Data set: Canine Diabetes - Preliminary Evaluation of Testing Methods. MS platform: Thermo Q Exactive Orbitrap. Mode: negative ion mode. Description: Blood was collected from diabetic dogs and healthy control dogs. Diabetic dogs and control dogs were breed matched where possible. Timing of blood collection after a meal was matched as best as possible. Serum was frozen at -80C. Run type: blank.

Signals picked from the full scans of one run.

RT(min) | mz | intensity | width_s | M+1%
0.65 | 552.8695 | 4.5e4 | 2 | -
0.65 | 692.8386 | 4.2e4 | 2 | -
0.65 | 534.8689 | 4.1e4 | 2 | -
0.65 | 474.8963 | 3.3e4 | 2 | -
0.65 | 716.8127 | 3.3e4 | 1 | -
0.65 | 515.8688 | 3.2e4 | 1 | -
0.65 | 712.8230 | 3.1e4 | 1 | -
0.65 | 576.8508 | 3.1e4 | 2 | -
0.65 | 804.8117 | 3.1e4 | 2 | -
0.65 | 464.8663 | 3.1e4 | 1 | -
0.65 | 740.8443 | 3.0e4 | 1 | -
0.65 | 274.9398 | 3.0e4 | 2 | -
0.65 | 528.8510 | 2.8e4 | 2 | -
0.65 | 232.9864 | 2.7e4 | 2 | -
0.65 | 624.8260 | 2.6e4 | 1 | -
0.65 | 598.8538 | 2.5e4 | 2 | -
0.65 | 644.8306 | 2.5e4 | 2 | -
0.65 | 289.9505 | 2.3e4 | 2 | -
0.65 | 616.8459 | 2.3e4 | 1 | -
0.65 | 223.9789 | 2.1e4 | 2 | -
0.65 | 128.9596 | 1.2e5 | 2 | -
0.65 | 400.9091 | 1.2e5 | 2 | -
0.65 | 264.9342 | 1.2e5 | 2 | -
0.65 | 262.9186 | 1.1e5 | 2 | -
0.65 | 330.9059 | 9.5e4 | 2 | -
0.65 | 336.9413 | 8.1e4 | 3 | -
0.65 | 155.9914 | 8.1e4 | 3 | -
0.65 | 199.9811 | 6.2e4 | 3 | -
0.65 | 537.9006 | 5.8e4 | 2 | -
0.65 | 140.9806 | 4.9e4 | 3 | -
0.65 | 760.8532 | 4.7e4 | 2 | -
0.65 | 466.8817 | 4.1e4 | 2 | -
0.65 | 398.8931 | 4.0e4 | 2 | -
0.65 | 370.8748 | 3.8e4 | 2 | -
0.65 | 460.8636 | 3.8e4 | 2 | -
0.65 | 426.9245 | 3.7e4 | 3 | -
0.65 | 718.8252 | 3.4e4 | 1 | -
0.65 | 350.8954 | 3.1e4 | 2 | -
0.65 | 335.9278 | 3.0e4 | 2 | -
0.65 | 172.9493 | 2.8e4 | 2 | -
0.65 | 596.8354 | 2.7e4 | 2 | -
0.65 | 196.9470 | 2.7e4 | 2 | -
0.65 | 532.8535 | 2.4e4 | 1 | -
0.65 | 282.9212 | 2.1e4 | 1 | -
0.65 | 738.8294 | 2.1e4 | 1 | -
0.66 | 216.9391 | 9.2e4 | 3 | -
0.66 | 664.8480 | 5.9e4 | 2 | -
0.66 | 250.9422 | 4.8e4 | 3 | -
0.66 | 328.9169 | 4.2e4 | 2 | -
0.66 | 348.8932 | 4.1e4 | 3 | -
0.66 | 396.8760 | 3.6e4 | 2 | -
0.66 | 97.0115 | 3.6e4 | 2 | -
0.66 | 582.8870 | 3.2e4 | 2 | -
0.66 | 574.8413 | 3.1e4 | 2 | -
0.66 | 322.8724 | 2.9e4 | 4 | -
0.66 | 506.8470 | 2.7e4 | 1 | -
0.66 | 172.9701 | 9.5e4 | 5 | -
0.66 | 211.9811 | 7.6e4 | 4 | -
0.66 | 126.9439 | 5.9e4 | 3 | -
0.66 | 372.8916 | 5.3e4 | 2 | -
0.66 | 230.9755 | 4.3e4 | 4 | -
0.66 | 447.9062 | 3.2e4 | 2 | -
0.66 | 323.9583 | 2.0e4 | 1 | -
0.66 | 440.8905 | 5.5e4 | 2 | -
0.66 | 238.9132 | 4.9e4 | 3 | -
0.66 | 214.9339 | 4.8e4 | 4 | -
0.66 | 186.0020 | 4.3e4 | 4 | -
0.66 | 442.8706 | 3.0e4 | 1 | -
0.66 | 754.8368 | 2.2e4 | 2 | -
0.67 | 256.9002 | 4.9e4 | 5 | -
0.67 | 324.8876 | 4.4e4 | 3 | -
0.67 | 121.9860 | 2.1e4 | 2 | -
0.67 | 184.9914 | 2.0e4 | 3 | -
0.67 | 92.0251 | 6.9e4 | 33 | -
0.67 | 164.9916 | 3.4e4 | 1 | -
0.67 | 396.8951 | 2.6e4 | 2 | -
0.67 | 100.9851 | 3.7e4 | 4 | -
0.67 | 366.8606 | 2.9e4 | 2 | -
0.67 | 642.8578 | 2.3e4 | 4 | -
0.67 | 368.8993 | 2.1e4 | 2 | -
0.68 | 254.8844 | 4.4e4 | 7 | -
0.68 | 74.9612 | 3.6e4 | 2 | -
0.68 | 284.9171 | 6.3e4 | 4 | -
0.68 | 344.8797 | 5.8e4 | 4 | -
0.68 | 308.9317 | 2.4e4 | 2 | -
0.69 | 300.9127 | 7.2e4 | 2 | -
0.69 | 216.9976 | 3.7e4 | 1 | -
0.69 | 360.8788 | 3.4e4 | 2 | -
0.69 | 181.9820 | 2.8e4 | 1 | -
0.69 | 154.9628 | 2.3e4 | 1 | -
0.69 | 97.0039 | 1.2e5 | 3 | -
0.69 | 370.8681 | 1.1e5 | 2 | -
0.69 | 286.9500 | 5.4e4 | 2 | -
0.69 | 240.9452 | 4.6e4 | 2 | -
0.69 | 478.8739 | 4.2e4 | 2 | -
0.69 | 272.8826 | 3.3e4 | 2 | -
0.69 | 279.9295 | 3.2e4 | 1 | -
0.69 | 111.0199 | 3.0e4 | 2 | -
0.69 | 372.8670 | 2.6e4 | 2 | -
0.69 | 104.0352 | 2.5e4 | 1 | -
0.69 | 219.9627 | 1.0e5 | 2 | -
0.69 | 100.9879 | 9.3e4 | 2 | -
0.69 | 296.9406 | 7.7e4 | 2 | 17
0.69 | 233.9239 | 6.1e4 | 2 | -
0.69 | 88.8989 | 4.2e4 | 3 | -
0.69 | 146.0095 | 4.1e4 | 3 | -
0.69 | 117.0191 | 3.8e4 | 4 | -
0.69 | 138.0308 | 3.0e4 | 2 | -
0.69 | 119.9469 | 2.8e4 | 2 | -
0.69 | 376.8942 | 2.7e4 | 2 | -
0.69 | 127.9989 | 2.6e4 | 3 | -
0.69 | 420.8451 | 2.3e4 | 2 | -
0.69 | 168.9810 | 2.2e4 | 2 | -
0.69 | 252.9242 | 2.1e4 | 2 | -
0.70 | 286.9117 | 1.2e5 | 2 | 15
0.70 | 148.9545 | 7.7e4 | 8 | -
0.70 | 288.9496 | 7.5e4 | 2 | -
0.70 | 154.9473 | 6.3e4 | 2 | -
0.70 | 346.8780 | 5.2e4 | 2 | 17
0.70 | 89.0752 | 5.1e4 | 3 | -
0.70 | 234.9213 | 4.1e4 | 2 | -
0.70 | 248.9189 | 3.6e4 | 3 | -
0.70 | 82.9538 | 3.5e4 | 3 | -
0.70 | 122.9755 | 3.1e4 | 2 | -
0.70 | 76.9690 | 2.5e4 | 1 | -
0.70 | 74.0241 | 2.2e4 | 2 | -
0.70 | 302.9153 | 2.2e4 | 2 | -
0.70 | 430.8351 | 2.0e4 | 2 | -
0.70 | 356.9070 | 1.0e5 | 2 | 23
0.70 | 292.8912 | 9.0e4 | 2 | -
0.70 | 311.9013 | 6.5e4 | 3 | -
0.70 | 228.9410 | 6.0e4 | 3 | -
0.70 | 312.8973 | 4.5e4 | 2 | -
0.70 | 209.9339 | 4.0e4 | 2 | -
0.70 | 94.9803 | 3.2e4 | 3 | -
0.70 | 371.8682 | 3.0e4 | 2 | -
0.70 | 364.8881 | 2.4e4 | 2 | -
0.70 | 112.0151 | 2.3e4 | 1 | -
0.70 | 120.0018 | 2.2e4 | 2 | -
0.70 | 142.0143 | 2.2e4 | 4 | -
0.70 | 132.0302 | 9.6e4 | 8 | -
0.71 | 231.9552 | 7.8e4 | 3 | -
0.71 | 230.9556 | 7.6e4 | 3 | -
0.71 | 229.9158 | 3.3e4 | 3 | -
0.71 | 145.0617 | 2.9e4 | 2 | -
0.71 | 320.8860 | 2.7e4 | 2 | -
0.71 | 124.0075 | 2.2e4 | 1 | -
0.71 | 222.9357 | 8.9e4 | 2 | -
0.71 | 188.9329 | 2.7e4 | 2 | -
0.71 | 168.8361 | 2.3e4 | 2 | -
0.72 | 170.8332 | 4.0e4 | 4 | -
0.72 | 146.9233 | 2.3e4 | 2 | -
0.72 | 257.8190 | 1.1e5 | 1 | -
0.72 | 255.8219 | 1.0e5 | 1 | -
0.72 | 225.0613 | 6.6e4 | 3 | -
0.72 | 210.9721 | 5.6e4 | 1 | -
0.72 | 238.8914 | 2.7e4 | 8 | -
0.72 | 179.0560 | 9.8e4 | 2 | -
0.72 | 170.9742 | 3.5e4 | 5 | -
0.72 | 161.0455 | 2.9e4 | 2 | -
0.73 | 236.9687 | 3.0e4 | 1 | -
0.73 | 138.9875 | 2.4e4 | 2 | -
0.73 | 92.9276 | 1.2e5 | 2 | -
0.73 | 215.0327 | 8.2e4 | 2 | -
0.73 | 154.8984 | 7.8e4 | 2 | -
0.73 | 101.0243 | 6.7e4 | 58 | -
0.73 | 136.9097 | 5.5e4 | 4 | -
0.73 | 252.9066 | 4.9e4 | 3 | -
0.73 | 217.0296 | 3.2e4 | 1 | -
0.73 | 172.8678 | 3.0e4 | 3 | -
0.73 | 280.9755 | 2.6e4 | 1 | -
0.73 | 148.9436 | 1.0e5 | 3 | -
0.73 | 208.9169 | 1.0e5 | 4 | -
0.73 | 156.8953 | 6.9e4 | 2 | -
0.73 | 136.9322 | 6.9e4 | 3 | -
0.73 | 193.8154 | 6.4e4 | 2 | -
0.73 | 170.8708 | 5.0e4 | 3 | -
0.73 | 158.8466 | 4.6e4 | 3 | -
0.73 | 188.9847 | 4.3e4 | 4 | -
0.73 | 74.9612 | 4.2e4 | 2 | -
0.73 | 154.9281 | 3.3e4 | 3 | -
0.73 | 210.9140 | 3.0e4 | 3 | -
0.73 | 184.0057 | 2.6e4 | 2 | -
0.73 | 162.9116 | 2.6e4 | 2 | -
0.73 | 258.9240 | 2.5e4 | 2 | -
0.73 | 188.0007 | 2.3e4 | 2 | -
0.73 | 118.9516 | 2.1e4 | 2 | -
0.73 | 126.8810 | 2.1e4 | 2 | -
0.73 | 254.9039 | 2.1e4 | 2 | -
0.74 | 82.9714 | 1.3e5 | 3 | -
0.74 | 180.8995 | 1.2e5 | 4 | -
0.74 | 94.9245 | 7.6e4 | 2 | -
0.74 | 180.8810 | 6.7e4 | 3 | -
0.74 | 182.8964 | 4.3e4 | 5 | -
0.74 | 166.8331 | 3.3e4 | 3 | -
0.74 | 232.9141 | 3.2e4 | 5 | -
0.74 | 229.8820 | 2.7e4 | 2 | -
0.74 | 258.9708 | 2.4e4 | 3 | -
0.74 | 220.8552 | 2.3e4 | 2 | -
0.74 | 222.8524 | 2.2e4 | 1 | -
